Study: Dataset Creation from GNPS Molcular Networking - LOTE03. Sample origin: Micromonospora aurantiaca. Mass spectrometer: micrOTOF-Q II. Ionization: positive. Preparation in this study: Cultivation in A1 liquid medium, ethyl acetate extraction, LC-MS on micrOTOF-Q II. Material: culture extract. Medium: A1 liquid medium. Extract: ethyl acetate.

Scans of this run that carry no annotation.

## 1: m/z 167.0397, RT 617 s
mz_array = [95.055,103.054,104.062,105.068,106.072,109.104,109.905,115.051,122.087,124.094,129.094,137.102,149.101,149.860]
intensity_array = [109,112,328,599,999,112,26,438,95,115,26,101,109,35]

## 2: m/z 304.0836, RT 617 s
mz_array = [92.047,105.067,106.058,110.064,120.045,121.032,122.066,138.062,149.025,285.130,286.099,287.108,288.102,302.118]
intensity_array = [215,167,72,124,999,469,57,87,313,132,68,86,113,249]

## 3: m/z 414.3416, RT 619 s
mz_array = [98.095,105.071,412.325,414.342]
intensity_array = [81,5,49,999]

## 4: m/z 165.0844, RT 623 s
mz_array = [103.053,104.059,105.071,106.075,134.081]
intensity_array = [156,27,999,133,20]

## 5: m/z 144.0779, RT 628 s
mz_array = [112.021,113.018,114.013,115.017,117.057,126.059]
intensity_array = [543,999,184,140,242,264]

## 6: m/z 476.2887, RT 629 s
mz_array = [270.082,277.083,320.090,333.093,338.101,340.129,351.108,379.117,405.090,439.128,457.145,458.150,459.153,476.293]
intensity_array = [116,70,85,75,162,63,57,58,64,274,999,410,118,349]

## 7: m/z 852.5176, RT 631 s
mz_array = [260.125,277.060,332.141,337.163,367.126,452.224,462.148,471.139,486.171,494.156,504.205,545.218,708.419,852.514]
intensity_array = [43,42,55,46,38,39,36,41,40,49,36,38,41,999]

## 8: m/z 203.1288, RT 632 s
mz_array = [89.036,91.052,103.055,115.055,116.060,117.061,118.067,127.058,128.054,142.071,143.077,144.084,145.085,155.064]
intensity_array = [45,162,79,999,317,719,92,66,84,46,306,812,111,50]

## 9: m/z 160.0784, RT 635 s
mz_array = [88.981,90.045,91.043,92.056,102.045,103.051,114.034,115.056,116.060,117.065,118.062,128.055,130.065,144.086]
intensity_array = [95,95,154,107,133,145,86,999,116,463,101,80,204,648]

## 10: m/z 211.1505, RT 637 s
mz_array = [93.045,94.058,97.037,98.056,98.986,99.061,105.068,109.099,112.101,114.096,115.054,117.051,139.054,169.096]
intensity_array = [114,130,224,459,114,157,150,215,112,168,999,121,155,143]

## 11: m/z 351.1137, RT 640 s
mz_array = [91.053,104.054,105.029,120.048,132.046,133.050,150.058,277.263,290.129,317.132,332.175,333.097,334.117,349.141]
intensity_array = [207,340,330,182,961,510,305,192,250,207,209,999,436,293]

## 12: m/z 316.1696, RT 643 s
mz_array = [103.051,121.058,130.068,131.072,132.062,270.156,271.151,276.172,288.172,298.155,299.151,300.169,301.185,314.142]
intensity_array = [151,46,516,54,44,213,80,198,126,999,186,284,47,110]

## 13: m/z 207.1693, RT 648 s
mz_array = [91.046,94.065,95.078,103.044,104.047,105.069,106.087,109.029,115.027,118.063,125.060,130.070,146.082,148.051]
intensity_array = [180,421,263,586,308,999,240,323,188,901,368,308,240,203]

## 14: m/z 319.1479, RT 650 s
mz_array = [107.052,110.032,111.047,120.047,135.048,258.121,274.138,277.090,300.099,301.153,302.129,303.084,317.091,319.145]
intensity_array = [888,198,262,999,166,196,189,258,442,226,173,301,237,359]

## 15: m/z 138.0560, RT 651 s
mz_array = [91.045,92.047,94.030,95.018,120.045,121.056,136.080]
intensity_array = [64,324,74,45,999,96,119]

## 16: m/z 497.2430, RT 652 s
mz_array = [99.054,105.071,115.058,117.060,119.077,132.076,288.132,343.146,348.190,359.163,360.183,361.167,376.163,495.252]
intensity_array = [544,391,302,478,293,423,924,240,240,427,451,242,999,283]

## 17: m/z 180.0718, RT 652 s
mz_array = [91.051,92.062,93.061,94.054,102.047,103.049,105.066,107.066,108.075,118.065,120.040,121.065,122.102,134.067]
intensity_array = [999,178,170,174,190,391,292,162,237,170,241,805,170,197]

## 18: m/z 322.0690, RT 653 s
mz_array = [92.047,105.073,110.035,111.040,120.045,121.051,138.042,139.044,267.106,278.129,303.084,304.135,306.136,320.165]
intensity_array = [166,36,409,74,999,62,163,28,27,34,62,29,36,45]

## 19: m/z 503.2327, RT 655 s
mz_array = [129.060,130.064,259.089,260.091,277.102,278.104,279.110,280.121,300.161,356.164,366.182,485.236,500.339,503.231]
intensity_array = [63,20,148,78,341,999,188,69,25,35,74,40,29,164]

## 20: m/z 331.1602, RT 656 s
mz_array = [91.044,121.063,270.103,279.178,281.104,284.140,285.104,286.121,287.127,299.094,312.169,313.132,315.139,329.158]
intensity_array = [315,582,346,289,311,457,897,497,999,484,408,635,382,439]

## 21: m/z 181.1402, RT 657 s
mz_array = [91.051,92.049,93.064,95.066,98.982,103.056,104.051,109.072,115.063,121.067,122.067,123.036,124.020,138.093]
intensity_array = [479,103,253,101,283,438,93,114,101,999,93,122,114,109]

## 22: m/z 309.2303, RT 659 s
mz_array = [102.041,105.056,107.085,121.060,128.056,131.095,261.084,263.104,270.315,275.094,291.165,293.080,293.183,294.103]
intensity_array = [587,846,564,776,999,564,505,435,705,611,670,670,494,705]

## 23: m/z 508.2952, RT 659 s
mz_array = [130.064,277.097,279.104,280.125,281.092,300.172,301.177,327.112,343.103,371.131,372.104,490.172,491.183,506.238]
intensity_array = [177,115,366,151,144,999,141,115,112,303,287,168,128,307]

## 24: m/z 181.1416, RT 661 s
mz_array = [91.048,93.067,95.997,98.970,102.057,103.050,105.096,117.051,118.049,121.066,122.065,124.023,126.037,151.099]
intensity_array = [282,162,182,85,100,552,144,132,112,999,94,73,132,94]

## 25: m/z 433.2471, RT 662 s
mz_array = [105.062,120.045,265.094,279.098,288.127,289.137,302.193,344.136,384.143,386.122,402.151,403.154,431.171,431.328]
intensity_array = [168,173,103,106,294,145,114,103,166,114,999,654,439,405]

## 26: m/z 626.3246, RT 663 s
mz_array = [105.074,134.098,135.110,162.093,275.177,276.178,277.186,280.121,284.114,304.137,434.255,513.249,523.239,626.325]
intensity_array = [154,198,31,59,999,148,31,56,37,41,50,133,34,193]

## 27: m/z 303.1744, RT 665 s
mz_array = [105.070,121.074,122.085,134.078,256.118,267.149,268.155,285.157,286.125,286.192,287.085,288.087,301.093,303.173]
intensity_array = [90,77,145,49,56,229,65,134,69,65,51,47,92,999]

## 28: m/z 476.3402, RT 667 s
mz_array = [130.068,268.091,278.120,295.157,314.094,323.089,338.155,340.113,341.087,442.136,457.125,461.184,474.182,476.339]
intensity_array = [40,38,41,37,94,42,41,68,76,37,49,45,81,999]

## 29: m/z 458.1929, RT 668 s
mz_array = [278.094,279.110,283.108,298.116,299.114,321.076,427.176,428.191,440.273,441.157,442.162,456.147,456.254,458.199]
intensity_array = [147,91,87,999,163,158,296,225,84,254,100,115,173,378]

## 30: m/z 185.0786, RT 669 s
mz_array = [97.004,103.053,104.049,113.039,114.036,115.053,116.048,117.066,126.038,130.070,140.054,141.052,167.065,185.082]
intensity_array = [166,413,93,999,487,297,81,57,60,300,465,55,105,75]

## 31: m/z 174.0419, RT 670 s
mz_array = [93.998,95.048,95.990,102.043,103.051,109.019,113.036,115.032,121.020,129.063,144.080,172.012]
intensity_array = [256,289,237,250,999,145,217,223,315,388,296,302]

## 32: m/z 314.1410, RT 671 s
mz_array = [89.035,91.051,103.055,107.051,115.047,117.035,118.055,119.053,121.066,132.045,136.076,145.029,294.105,297.132]
intensity_array = [108,884,999,149,127,570,137,622,535,113,634,153,113,116]

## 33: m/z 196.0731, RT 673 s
mz_array = [94.031,94.990,96.000,98.057,100.082,103.064,105.071,108.037,121.065,123.017,134.000,139.033,152.014,165.142]
intensity_array = [229,441,999,620,204,279,333,237,641,404,266,246,229,254]

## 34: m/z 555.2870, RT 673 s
mz_array = [119.074,134.099,346.154,347.163,362.175,363.177,378.184,391.178,394.200,415.204,433.213,523.258,524.266,555.287]
intensity_array = [196,940,107,189,690,165,340,329,133,174,439,111,115,999]

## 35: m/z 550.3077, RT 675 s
mz_array = [103.052,105.070,119.067,134.101,261.157,275.176,290.159,291.175,348.162,437.228,451.243,452.246,548.254,550.304]
intensity_array = [103,615,158,874,343,361,336,109,168,130,999,335,217,573]

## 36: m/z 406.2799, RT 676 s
mz_array = [109.096,120.078,121.089,278.102,284.126,301.090,302.101,318.112,326.125,353.242,371.256,387.207,404.191,406.278]
intensity_array = [25,82,32,60,27,36,27,38,23,31,32,41,48,999]

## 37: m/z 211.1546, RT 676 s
mz_array = [91.048,93.066,98.058,103.053,105.071,107.090,108.091,114.092,115.054,116.051,117.067,146.060,154.088,167.063]
intensity_array = [254,148,609,138,238,202,150,402,999,136,110,158,164,164]

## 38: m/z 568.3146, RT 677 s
mz_array = [105.069,120.051,134.101,275.171,276.170,277.118,356.128,363.178,433.174,455.236,456.241,534.284,552.298,566.259]
intensity_array = [318,84,308,999,254,95,88,79,80,558,255,156,150,185]

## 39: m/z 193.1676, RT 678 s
mz_array = [91.054,98.058,102.042,103.055,104.053,105.068,107.076,109.004,117.060,120.047,121.080,122.094,135.094,141.054]
intensity_array = [386,326,424,999,197,566,326,197,184,223,261,223,291,304]

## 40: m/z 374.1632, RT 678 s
mz_array = [91.048,95.084,105.070,117.035,177.052,301.246,319.264,320.266,337.276,355.248,357.164,358.247,372.208,374.169]
intensity_array = [243,274,457,722,208,461,999,170,269,228,143,153,403,461]

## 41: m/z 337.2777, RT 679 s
mz_array = [98.059,103.045,110.058,121.026,271.092,275.176,302.104,303.080,303.175,304.191,317.128,320.121,321.115,335.140]
intensity_array = [346,374,387,360,367,387,428,421,564,585,394,999,714,367]

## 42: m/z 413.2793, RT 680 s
mz_array = [98.097,99.096,109.100,114.093,278.127,281.178,376.142,379.265,394.310,395.306,396.291,397.288,411.295]
intensity_array = [999,182,121,311,124,108,105,124,500,328,173,204,438]

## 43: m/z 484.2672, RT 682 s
mz_array = [267.094,268.104,310.188,311.186,313.105,348.172,349.176,448.258,449.269,465.179,466.251,467.260,482.186,484.270]
intensity_array = [44,44,79,47,49,190,41,119,35,34,92,32,37,999]

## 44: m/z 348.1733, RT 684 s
mz_array = [91.050,120.044,130.072,259.091,271.106,279.202,285.103,293.037,305.139,311.262,328.194,330.133,331.167,346.153]
intensity_array = [128,217,181,323,154,142,207,149,183,159,135,135,149,999]

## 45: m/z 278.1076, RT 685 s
mz_array = [91.052,96.076,97.064,103.048,121.042,123.081,148.069,149.028,156.063,173.058,259.099,260.088,261.158,262.107]
intensity_array = [259,185,264,379,537,227,213,504,194,180,171,347,176,999]

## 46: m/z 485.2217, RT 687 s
mz_array = [130.072,291.099,313.105,320.164,331.143,332.140,348.171,349.068,349.174,350.062,350.169,448.258,483.214]
intensity_array = [25,45,26,24,44,20,999,130,208,31,32,21,51]

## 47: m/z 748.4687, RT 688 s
mz_array = [278.105,279.111,344.134,348.183,349.160,352.133,405.140,414.334,438.781,492.197,503.231,612.222,746.367,748.468]
intensity_array = [76,35,24,21,19,20,65,22,18,19,69,21,40,999]

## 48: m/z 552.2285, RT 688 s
mz_array = [119.053,300.148,367.129,378.189,385.132,398.159,404.181,413.145,415.171,534.223,536.157,549.226,550.302,552.228]
intensity_array = [195,204,247,173,927,563,217,178,158,331,186,230,495,999]

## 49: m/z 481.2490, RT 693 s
mz_array = [105.071,119.074,130.065,134.099,135.102,288.136,289.141,317.137,328.130,347.168,350.188,359.176,378.185,481.246]
intensity_array = [98,284,112,999,64,477,100,123,73,62,60,229,102,98]

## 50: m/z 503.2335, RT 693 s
mz_array = [129.059,130.065,133.055,155.067,259.089,260.094,277.099,278.107,279.110,280.115,338.185,366.188,485.229,503.234]
intensity_array = [153,35,57,65,170,102,432,999,165,24,27,62,24,255]

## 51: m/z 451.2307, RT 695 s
mz_array = [273.121,276.074,277.095,278.100,290.155,300.139,302.126,320.165,348.170,433.212,434.185,435.161,449.199,449.345]
intensity_array = [999,395,467,456,840,322,348,413,572,945,387,333,851,644]

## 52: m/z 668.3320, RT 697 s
mz_array = [119.068,120.076,288.137,289.147,331.165,349.189,353.138,393.166,620.288,636.312,637.300,638.303,666.188,666.326]
intensity_array = [204,463,999,282,215,534,198,206,195,875,621,193,230,189]

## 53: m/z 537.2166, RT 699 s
mz_array = [120.077,259.093,260.098,277.096,278.107,279.113,334.170,372.172,390.147,400.164,475.183,519.216,520.216,537.210]
intensity_array = [64,194,88,475,999,123,56,39,63,86,40,65,48,247]

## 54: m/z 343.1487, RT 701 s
mz_array = [91.049,104.043,276.089,279.089,281.071,284.175,289.100,293.102,313.078,325.108,326.149,327.099,341.226,343.147]
intensity_array = [38,37,38,39,32,48,35,35,61,71,39,45,47,999]

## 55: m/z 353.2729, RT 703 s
mz_array = [120.036,130.076,276.238,317.100,317.236,322.143,323.145,325.105,333.132,334.157,335.126,335.266,336.152,337.141]
intensity_array = [116,127,152,139,161,999,119,123,120,236,240,254,879,187]

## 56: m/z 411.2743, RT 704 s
mz_array = [98.095,99.096,105.078,106.065,107.088,336.104,377.209,378.159,392.120,394.296,395.269,396.295,397.288,409.271]
intensity_array = [999,104,97,81,69,71,81,77,123,212,125,134,108,137]

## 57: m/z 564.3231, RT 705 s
mz_array = [105.071,119.074,134.099,135.103,144.081,162.094,273.122,275.178,276.178,290.155,348.174,451.238,452.243,564.318]
intensity_array = [249,40,565,51,29,56,43,999,191,92,53,484,170,115]

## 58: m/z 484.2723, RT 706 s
mz_array = [278.142,296.164,336.155,349.064,364.191,382.203,392.221,420.264,448.254,449.267,466.251,467.253,482.274,484.277]
intensity_array = [17,66,15,18,28,25,21,31,166,54,100,36,65,999]

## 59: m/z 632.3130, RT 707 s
mz_array = [321.179,329.103,427.247,471.227,472.234,494.202,496.237,497.223,499.121,601.266,602.279,629.374,630.271,632.311]
intensity_array = [187,221,151,276,699,145,145,202,151,195,164,212,341,999]

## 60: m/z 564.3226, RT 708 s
mz_array = [105.072,106.073,119.073,134.099,135.101,162.096,273.123,275.177,276.183,290.151,348.177,451.240,452.242,564.322]
intensity_array = [360,31,77,737,60,92,66,999,151,96,56,461,122,92]

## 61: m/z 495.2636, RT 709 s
mz_array = [105.068,131.055,133.095,148.113,149.118,357.157,373.188,374.191,375.104,392.192,458.162,492.250,493.217,495.260]
intensity_array = [229,104,254,999,235,180,806,195,113,107,86,85,145,960]

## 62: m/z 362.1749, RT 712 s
mz_array = [105.070,113.104,126.092,130.064,275.129,313.140,317.085,324.143,326.145,342.140,344.155,345.186,346.182,360.202]
intensity_array = [247,213,159,225,151,157,225,155,168,242,259,999,242,313]

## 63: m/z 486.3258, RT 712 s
mz_array = [277.084,301.126,329.164,348.149,349.073,350.165,351.172,448.247,453.297,466.244,469.342,471.344,484.273,486.322]
intensity_array = [26,20,23,15,15,14,14,22,25,26,15,15,486,999]

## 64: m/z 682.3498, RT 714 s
mz_array = [103.056,120.083,270.131,277.156,288.137,289.141,363.195,364.201,390.175,522.273,650.322,651.329,652.330,682.349]
intensity_array = [81,492,52,57,497,89,521,171,59,200,999,545,130,370]

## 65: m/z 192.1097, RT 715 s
mz_array = [91.065,102.046,103.057,104.043,105.063,106.063,106.989,107.062,121.075,130.059,132.068,134.045,148.087,158.066]
intensity_array = [459,370,338,959,999,588,362,322,346,459,419,443,419,370]

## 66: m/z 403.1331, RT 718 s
mz_array = [105.071,266.090,267.086,268.092,321.214,331.204,332.205,343.108,349.217,350.226,365.209,366.245,367.245,372.142]
intensity_array = [229,433,999,135,168,572,173,187,645,240,171,968,365,206]

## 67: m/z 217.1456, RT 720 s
mz_array = [91.053,103.053,104.054,115.055,116.060,117.065,118.070,127.058,128.053,142.073,143.077,144.086,145.086,155.069]
intensity_array = [201,147,34,999,257,654,70,67,49,35,223,802,54,71]

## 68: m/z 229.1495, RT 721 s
mz_array = [93.065,94.062,95.063,102.042,107.052,108.054,109.074,115.052,120.059,121.083,122.085,123.092,135.077,144.081]
intensity_array = [30,106,51,34,999,91,53,32,30,283,485,231,57,30]

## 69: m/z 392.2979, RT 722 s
mz_array = [98.095,121.064,348.259,349.271,350.276,351.292,364.278,366.315,376.269,377.276,378.280,379.289,380.289,392.299]
intensity_array = [123,13,16,20,31,46,13,22,36,179,97,376,31,999]

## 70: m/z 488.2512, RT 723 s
mz_array = [91.046,107.087,126.041,133.108,272.130,275.097,295.141,336.098,453.135,454.155,470.248,485.213,486.284,488.252]
intensity_array = [20,14,22,14,16,18,15,15,15,15,16,16,40,999]

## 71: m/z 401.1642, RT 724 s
mz_array = [108.089,264.041,266.065,267.087,289.094,299.088,316.086,319.101,321.089,331.203,367.248,382.170,383.152,399.182]
intensity_array = [513,529,465,931,999,481,761,486,529,624,666,465,640,629]

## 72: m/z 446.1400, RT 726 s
mz_array = [263.083,264.084,273.063,281.093,282.095,291.084,292.084,309.093,313.079,410.124,428.126,429.129,444.262,446.138]
intensity_array = [302,40,77,166,38,76,36,42,79,69,100,43,550,999]

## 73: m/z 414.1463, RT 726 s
mz_array = [98.094,259.086,267.080,277.096,278.107,279.104,285.083,338.122,356.138,357.138,381.142,398.330,412.316,414.149]
intensity_array = [199,57,75,401,999,236,101,57,400,95,39,37,455,401]

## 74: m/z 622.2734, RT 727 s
mz_array = [130.067,259.084,277.097,297.105,302.102,338.156,356.163,357.163,467.227,485.224,486.223,487.221,620.345,622.282]
intensity_array = [90,44,44,57,39,193,780,134,48,999,359,54,90,55]

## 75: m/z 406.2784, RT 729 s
mz_array = [129.059,133.058,259.085,260.108,278.109,279.108,282.099,357.114,369.250,374.156,389.135,392.272,404.139,406.279]
intensity_array = [46,28,40,32,429,109,38,31,63,37,31,36,288,999]

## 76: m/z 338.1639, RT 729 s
mz_array = [91.052,98.070,105.059,119.037,121.063,292.101,294.124,319.108,319.280,320.128,321.143,336.152,336.295,338.167]
intensity_array = [115,41,50,88,54,80,56,42,51,59,73,60,47,999]

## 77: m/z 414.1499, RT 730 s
mz_array = [98.098,130.066,267.091,277.092,278.106,279.105,285.093,356.145,379.163,394.325,397.176,398.304,411.309,412.310]
intensity_array = [198,84,81,422,911,104,130,415,98,106,144,88,84,999]

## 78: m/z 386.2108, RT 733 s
mz_array = [274.112,304.115,308.132,311.133,323.144,328.094,351.099,354.114,366.188,367.189,368.225,370.157,384.191,386.210]
intensity_array = [341,324,352,318,289,403,369,295,409,397,590,363,960,999]

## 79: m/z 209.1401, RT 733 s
mz_array = [96.039,98.056,106.082,107.045,108.085,114.093,115.053,116.056,119.083,125.070,130.066,136.100,140.058,154.075]
intensity_array = [253,679,133,114,114,327,999,149,199,104,151,125,220,111]

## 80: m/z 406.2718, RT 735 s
mz_array = [96.040,105.075,346.140,347.106,369.257,371.240,372.134,373.157,376.226,388.141,390.248,391.252,404.145,406.277]
intensity_array = [36,21,22,26,30,22,25,28,29,40,67,49,40,999]

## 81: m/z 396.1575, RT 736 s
mz_array = [91.052,98.101,120.076,267.116,268.114,313.142,361.158,364.261,378.206,379.175,379.285,380.182,380.281,394.313]
intensity_array = [78,100,134,189,50,39,42,41,63,215,214,45,55,999]

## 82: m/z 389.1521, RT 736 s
mz_array = [95.082,101.060,105.076,252.100,269.097,296.088,298.137,337.241,353.135,353.239,371.151,372.149,387.206,389.154]
intensity_array = [73,63,60,107,61,62,99,65,97,66,113,144,116,999]

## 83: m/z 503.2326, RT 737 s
mz_array = [129.059,130.065,133.055,155.066,259.088,260.096,261.098,277.098,278.106,279.109,280.112,366.184,503.231]
intensity_array = [83,26,24,53,183,70,23,351,999,164,22,52,169]

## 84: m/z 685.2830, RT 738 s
mz_array = [120.083,288.137,351.090,363.193,364.194,520.210,548.192,549.192,650.320,651.333,652.333,682.352,683.353,685.281]
intensity_array = [389,520,434,697,344,310,599,231,627,999,428,255,408,704]

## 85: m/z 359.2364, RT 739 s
mz_array = [103.054,121.032,147.096,288.141,314.131,322.073,324.116,326.178,339.252,341.110,342.141,342.226,357.140,357.282]
intensity_array = [896,329,999,278,431,312,273,337,376,495,457,307,538,393]

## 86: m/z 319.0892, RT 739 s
mz_array = [91.053,95.081,109.100,111.080,119.084,121.101,125.098,127.106,267.229,273.077,286.087,301.089,302.156,317.177]
intensity_array = [378,583,372,781,299,331,284,246,268,347,274,999,457,391]

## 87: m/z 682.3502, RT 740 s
mz_array = [118.066,120.082,121.085,131.062,288.136,289.137,363.193,364.199,521.264,522.274,650.323,651.330,652.334,682.351]
intensity_array = [100,686,79,96,423,84,552,136,74,186,999,524,158,425]

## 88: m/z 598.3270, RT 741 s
mz_array = [105.069,134.098,275.175,276.179,290.126,347.136,350.145,363.171,425.202,426.206,453.216,463.245,482.220,485.238]
intensity_array = [176,322,999,206,50,60,87,60,160,48,158,53,72,216]

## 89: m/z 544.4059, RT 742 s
mz_array = [98.096,260.080,314.188,315.179,335.117,343.238,380.333,398.355,399.350,443.240,444.257,528.172,542.360,544.406]
intensity_array = [50,10,55,14,16,13,12,20,24,36,19,10,38,999]

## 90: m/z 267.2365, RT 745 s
mz_array = [86.033,93.065,107.053,110.105,111.074,115.043,119.059,125.091,130.069,250.104,252.173,256.128,259.134,265.126]
intensity_array = [493,999,950,506,801,542,481,530,641,555,592,493,592,530]

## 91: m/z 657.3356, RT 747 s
mz_array = [295.166,296.159,299.116,317.131,318.127,343.229,431.204,432.208,433.223,518.202,520.269,639.343,655.284,657.332]
intensity_array = [149,155,77,83,64,76,191,344,77,75,145,56,56,999]
